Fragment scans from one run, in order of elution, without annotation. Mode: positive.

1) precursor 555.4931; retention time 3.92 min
103.053 12 / 120.081 100 / 121.083 8 / 136.076 35 / 185.101 23 / 195.115 7 / 227.102 13 / 254.156 20 / 333.058 9 / 381.113 8

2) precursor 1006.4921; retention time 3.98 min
155.085 21 / 263.140 100 / 367.234 33 / 395.230 37 / 400.198 13 / 464.211 26 / 563.277 25 / 808.892 17 / 809.379 20 / 1006.477 42

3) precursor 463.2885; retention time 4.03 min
137.059 13 / 175.070 4 / 203.072 94 / 204.077 5 / 275.061 3 / 288.159 67 / 289.164 7 / 293.064 5 / 461.270 7 / 463.285 100

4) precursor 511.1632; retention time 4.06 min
175.043 5 / 193.054 11 / 211.066 10 / 267.090 3 / 275.059 23 / 293.070 100 / 294.073 15 / 311.080 17 / 316.088 4 / 508.319 4

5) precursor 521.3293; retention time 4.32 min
162.076 2 / 301.266 2 / 521.330 100

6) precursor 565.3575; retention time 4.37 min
129.105 2 / 206.082 3 / 349.103 2 / 565.357 100

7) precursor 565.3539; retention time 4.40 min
361.237 3 / 385.856 3 / 396.925 3 / 563.340 5 / 565.356 100

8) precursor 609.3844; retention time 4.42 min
138.091 3 / 175.117 4 / 180.076 3 / 180.104 17 / 303.177 6 / 339.266 3 / 382.926 3 / 414.295 12 / 471.267 3 / 609.382 100

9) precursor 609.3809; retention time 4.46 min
164.068 7 / 180.102 85 / 181.107 10 / 301.156 10 / 303.170 41 / 304.170 7 / 357.184 11 / 358.188 37 / 359.191 5 / 609.380 100

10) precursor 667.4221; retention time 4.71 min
188.067 11 / 205.092 5 / 212.093 5 / 215.088 5 / 233.095 10 / 315.100 11 / 315.134 17 / 425.129 5 / 622.031 9 / 667.425 100

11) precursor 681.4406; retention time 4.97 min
129.103 8 / 159.092 8 / 181.073 5 / 189.105 6 / 207.115 7 / 299.140 7 / 300.141 6 / 430.160 6 / 622.032 9 / 681.442 100

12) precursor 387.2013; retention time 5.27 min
121.065 22 / 123.081 23 / 149.060 66 / 151.075 30 / 167.070 61 / 169.049 21 / 193.050 44 / 195.066 100 / 221.045 35 / 223.060 49

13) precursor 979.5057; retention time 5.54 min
120.080 60 / 129.102 30 / 136.075 58 / 147.075 25 / 216.099 29 / 230.114 24 / 248.125 57 / 398.205 28 / 416.212 100 / 440.214 33

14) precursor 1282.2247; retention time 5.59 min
120.083 12 / 136.077 11 / 147.078 13 / 169.099 12 / 248.126 33 / 270.146 16 / 398.204 11 / 416.213 100 / 417.220 13 / 440.212 12

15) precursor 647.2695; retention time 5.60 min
148.077 17 / 205.099 15 / 255.117 16 / 299.137 100 / 300.142 32 / 327.140 11 / 429.194 10 / 441.166 13 / 443.177 14 / 515.220 9

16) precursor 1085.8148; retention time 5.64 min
120.080 60 / 129.101 21 / 136.076 61 / 169.098 29 / 216.099 22 / 270.148 20 / 288.156 100 / 289.160 16 / 416.214 46 / 440.215 25

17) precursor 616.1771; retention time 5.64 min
153.080 5 / 174.100 4 / 266.028 4 / 314.154 5 / 555.167 8 / 556.172 7 / 557.168 56 / 558.165 20 / 614.177 7 / 616.177 100

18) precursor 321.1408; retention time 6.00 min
201.082 10 / 229.078 66 / 230.082 10 / 247.041 2 / 247.089 100 / 248.090 17 / 321.140 59

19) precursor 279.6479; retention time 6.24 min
104.105 15 / 124.999 41 / 136.932 16 / 172.955 11 / 181.028 17 / 184.073 100 / 190.962 26 / 198.967 14 / 216.980 34 / 240.098 21

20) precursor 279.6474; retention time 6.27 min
104.109 17 / 124.999 50 / 136.931 15 / 172.954 20 / 180.956 15 / 184.074 100 / 190.965 32 / 198.967 19 / 216.979 48 / 240.097 26

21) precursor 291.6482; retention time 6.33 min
104.107 43 / 125.002 27 / 136.931 25 / 154.943 21 / 172.953 30 / 184.073 100 / 190.963 40 / 198.967 22 / 216.981 54 / 228.981 21

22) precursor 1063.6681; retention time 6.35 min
104.107 21 / 184.073 43 / 502.328 5 / 520.339 100 / 521.342 27 / 526.328 5 / 544.338 96 / 545.342 27 / 546.344 5 / 1063.668 24

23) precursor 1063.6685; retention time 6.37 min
104.108 34 / 184.073 59 / 483.248 18 / 520.339 100 / 521.341 27 / 542.321 38 / 543.324 11 / 544.338 94 / 545.342 26 / 1063.669 12

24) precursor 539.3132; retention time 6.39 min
95.085 4 / 104.108 47 / 146.983 18 / 184.075 19 / 240.105 4 / 337.203 7 / 337.272 18 / 473.199 9 / 483.247 100 / 502.329 11

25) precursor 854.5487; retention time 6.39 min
104.107 51 / 129.102 3 / 146.977 5 / 184.075 11 / 483.248 100 / 484.251 20 / 485.256 7 / 542.320 95 / 543.323 37 / 544.329 7

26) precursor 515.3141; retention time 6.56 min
104.108 53 / 146.982 16 / 184.075 8 / 216.979 8 / 240.100 6 / 313.273 30 / 449.197 5 / 459.247 100 / 478.328 17 / 479.333 5

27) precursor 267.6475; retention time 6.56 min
104.107 48 / 112.991 33 / 136.932 23 / 154.942 27 / 162.949 22 / 172.955 24 / 184.073 100 / 190.962 49 / 198.967 24 / 216.980 78

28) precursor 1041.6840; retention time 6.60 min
104.107 30 / 184.074 74 / 496.340 100 / 497.341 25 / 518.324 13 / 522.354 7 / 544.337 7 / 546.355 91 / 547.359 20 / 1041.685 11

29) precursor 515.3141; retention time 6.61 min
104.107 53 / 146.983 29 / 184.073 12 / 198.968 4 / 216.979 6 / 313.273 38 / 415.220 4 / 459.246 100 / 460.248 4 / 478.326 9

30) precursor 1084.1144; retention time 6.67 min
449.017 23 / 560.902 24 / 602.909 56 / 639.756 23 / 652.968 27 / 656.792 22 / 803.877 100 / 821.888 25 / 1066.103 90 / 1067.105 41

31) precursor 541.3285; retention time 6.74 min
104.108 63 / 146.982 21 / 184.074 20 / 216.979 6 / 240.099 7 / 339.288 27 / 475.211 11 / 485.263 100 / 486.267 10 / 504.343 14

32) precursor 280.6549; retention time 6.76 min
104.108 33 / 125.001 16 / 136.931 13 / 149.024 100 / 154.943 13 / 172.953 12 / 184.074 43 / 190.963 28 / 198.967 17 / 216.976 34

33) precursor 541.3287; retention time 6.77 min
104.107 46 / 146.980 16 / 184.073 75 / 198.971 6 / 337.269 5 / 339.290 21 / 483.247 9 / 485.264 100 / 486.271 6 / 504.341 7

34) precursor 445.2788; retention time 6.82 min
123.080 13 / 141.055 13 / 149.061 19 / 151.076 30 / 167.071 39 / 169.050 32 / 169.086 15 / 195.065 100 / 223.061 53 / 241.071 19

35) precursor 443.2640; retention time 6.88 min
149.061 7 / 151.040 15 / 179.034 92 / 180.037 9 / 193.050 16 / 195.067 8 / 211.062 7 / 221.045 100 / 222.048 9 / 239.055 9

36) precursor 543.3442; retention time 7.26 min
86.099 4 / 104.107 46 / 146.982 16 / 184.072 11 / 216.979 4 / 341.305 25 / 477.227 4 / 487.279 100 / 488.283 7 / 506.359 11

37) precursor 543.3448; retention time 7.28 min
86.097 4 / 104.108 49 / 146.982 18 / 184.073 19 / 216.978 6 / 240.102 4 / 341.304 24 / 487.280 100 / 488.286 7 / 506.359 10

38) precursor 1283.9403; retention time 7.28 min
104.108 6 / 184.073 100 / 185.077 5 / 524.371 39 / 525.371 12 / 758.570 15 / 759.571 8 / 760.583 14 / 761.587 7 / 1283.947 5

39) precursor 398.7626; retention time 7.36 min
124.998 17 / 163.015 19 / 184.074 66 / 216.979 16 / 311.294 18 / 319.195 47 / 331.215 22 / 337.205 100 / 338.208 20 / 339.219 35

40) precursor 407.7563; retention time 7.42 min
86.098 11 / 125.000 45 / 163.017 29 / 184.074 100 / 185.077 16 / 188.988 11 / 262.248 12 / 264.267 27 / 265.272 10 / 335.169 14

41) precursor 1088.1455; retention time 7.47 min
184.073 23 / 560.902 24 / 602.915 53 / 639.760 27 / 730.829 26 / 803.877 78 / 804.874 29 / 821.888 23 / 1070.139 100 / 1071.135 38

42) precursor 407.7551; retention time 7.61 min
104.106 16 / 163.018 34 / 174.977 15 / 181.026 16 / 184.072 100 / 199.026 15 / 264.270 39 / 265.273 16 / 334.162 20 / 335.174 20

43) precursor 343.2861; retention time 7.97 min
124.998 22 / 184.073 100 / 185.075 6 / 186.072 8 / 215.011 7 / 264.237 9 / 264.269 62 / 265.273 15 / 337.193 5

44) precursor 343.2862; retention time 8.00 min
86.093 7 / 98.986 5 / 124.999 28 / 184.074 100 / 185.077 6 / 264.220 8 / 264.268 62 / 265.280 7 / 315.265 3 / 340.392 4

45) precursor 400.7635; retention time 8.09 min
125.000 14 / 163.016 5 / 184.074 100 / 185.081 7 / 214.942 5 / 236.060 7 / 256.010 6 / 264.268 13 / 337.201 7 / 339.221 12

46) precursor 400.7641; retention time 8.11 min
102.093 4 / 125.001 10 / 184.073 100 / 185.077 7 / 216.983 5 / 254.993 4 / 258.009 6 / 264.268 11 / 337.209 7 / 339.221 13

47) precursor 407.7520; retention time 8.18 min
86.096 11 / 125.000 18 / 157.010 8 / 163.016 19 / 184.074 100 / 184.990 8 / 185.013 12 / 189.005 17 / 264.267 32 / 265.270 11

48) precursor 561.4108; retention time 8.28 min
184.073 11 / 195.066 7 / 241.068 9 / 251.129 7 / 283.186 6 / 339.248 11 / 340.254 7 / 506.359 5 / 559.401 8 / 561.413 100

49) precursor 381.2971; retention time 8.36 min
131.000 22 / 143.000 26 / 157.016 28 / 174.988 51 / 184.072 37 / 185.012 47 / 189.005 100 / 191.001 21 / 199.025 21 / 203.020 27

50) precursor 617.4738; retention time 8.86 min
138.053 5 / 264.271 6 / 265.272 3 / 337.236 11 / 339.248 13 / 340.251 5 / 540.010 5 / 614.374 5 / 615.452 6 / 617.471 100

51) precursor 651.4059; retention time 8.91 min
184.075 12 / 185.076 2 / 521.274 1 / 539.289 1 / 593.344 2 / 595.346 8 / 596.337 2 / 649.276 1 / 649.386 15 / 651.404 100

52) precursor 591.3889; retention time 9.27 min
104.106 9 / 184.076 12 / 310.299 3 / 479.273 12 / 480.273 8 / 535.322 5 / 588.551 19 / 589.443 6 / 589.554 8 / 591.392 100

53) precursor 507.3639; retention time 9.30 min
184.072 7 / 451.295 6 / 505.349 23 / 507.368 100

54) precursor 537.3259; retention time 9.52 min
253.042 55 / 264.267 17 / 281.295 14 / 282.280 100 / 283.277 21 / 309.107 99 / 310.115 21 / 365.166 60 / 366.173 18 / 499.270 18

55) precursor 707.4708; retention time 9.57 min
125.003 3 / 184.074 82 / 185.076 9 / 521.273 2 / 595.345 7 / 596.352 2 / 651.402 5 / 652.406 2 / 705.453 10 / 707.469 100

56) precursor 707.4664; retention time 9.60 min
124.998 4 / 184.073 100 / 185.076 14 / 595.345 2 / 705.460 8 / 707.469 51

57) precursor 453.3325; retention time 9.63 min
101.075 5 / 187.037 100 / 188.041 13 / 453.332 10

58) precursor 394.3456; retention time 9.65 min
124.999 7 / 134.097 20 / 149.024 9 / 184.073 55 / 236.238 6 / 262.264 8 / 264.268 12 / 322.254 9 / 323.259 7 / 394.344 100

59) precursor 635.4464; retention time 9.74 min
184.072 3 / 250.253 3 / 251.255 2 / 264.264 4 / 268.296 5 / 577.371 2 / 579.383 5 / 616.597 2 / 633.433 12 / 635.449 100

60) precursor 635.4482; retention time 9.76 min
250.253 8 / 251.255 4 / 264.264 7 / 268.286 4 / 268.313 4 / 521.303 3 / 579.388 5 / 633.435 22 / 633.504 5 / 635.449 100

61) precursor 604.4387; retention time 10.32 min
165.091 100 / 166.098 14 / 176.073 12 / 179.103 4 / 205.127 3

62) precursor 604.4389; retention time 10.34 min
164.113 5 / 165.090 100 / 166.097 17 / 176.074 10 / 205.125 13 / 306.280 5

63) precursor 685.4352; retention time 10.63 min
123.037 2 / 685.435 100

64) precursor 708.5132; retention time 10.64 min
439.207 12 / 495.265 77 / 496.267 16 / 551.328 100 / 552.332 39 / 607.388 93 / 608.387 31 / 609.387 11 / 663.454 54 / 664.452 31

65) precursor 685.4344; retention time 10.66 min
685.209 1 / 685.434 100

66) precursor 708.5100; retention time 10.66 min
439.202 16 / 495.265 100 / 496.270 31 / 551.327 100 / 552.333 26 / 607.391 86 / 608.396 32 / 663.452 50 / 664.451 26 / 665.457 6

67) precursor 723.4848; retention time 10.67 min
439.203 13 / 495.265 63 / 496.266 17 / 551.326 64 / 552.332 22 / 607.390 46 / 608.391 20 / 663.451 25 / 685.434 100 / 686.439 22

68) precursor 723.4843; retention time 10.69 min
439.202 16 / 495.266 66 / 496.267 23 / 551.327 70 / 552.332 26 / 607.390 51 / 608.391 21 / 663.456 28 / 685.434 100 / 686.434 20

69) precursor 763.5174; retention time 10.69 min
101.071 34 / 184.022 3 / 184.074 100 / 185.077 12 / 495.264 3 / 647.579 3 / 760.577 3 / 761.598 3

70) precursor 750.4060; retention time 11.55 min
207.103 3 / 709.299 7 / 709.379 100 / 710.383 45 / 711.382 62 / 712.315 4 / 712.385 12 / 713.364 3

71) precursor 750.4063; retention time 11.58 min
693.345 5 / 694.353 3 / 709.300 5 / 709.378 100 / 710.296 4 / 710.378 35 / 711.386 35 / 712.382 13 / 713.392 5 / 750.405 4

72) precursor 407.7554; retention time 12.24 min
125.000 43 / 163.016 63 / 181.025 18 / 184.074 100 / 256.004 24 / 331.214 19 / 333.150 42 / 335.168 65 / 336.172 20 / 355.193 25

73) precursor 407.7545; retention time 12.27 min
125.001 59 / 163.016 100 / 184.073 64 / 256.010 37 / 331.141 27 / 333.151 62 / 334.160 22 / 335.169 62 / 353.180 27 / 355.196 41

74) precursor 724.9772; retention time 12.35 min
582.020 14 / 602.029 9 / 681.959 15 / 683.953 21 / 685.953 8 / 701.963 100 / 702.968 14 / 703.958 38 / 704.972 6 / 711.959 16

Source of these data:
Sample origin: Homo sapiens
Acquired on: maXis
Material: plasma
Project: S aureus infection biomarkers
Keywords: GNPS, Metabolomics, plasma, human
MassIVE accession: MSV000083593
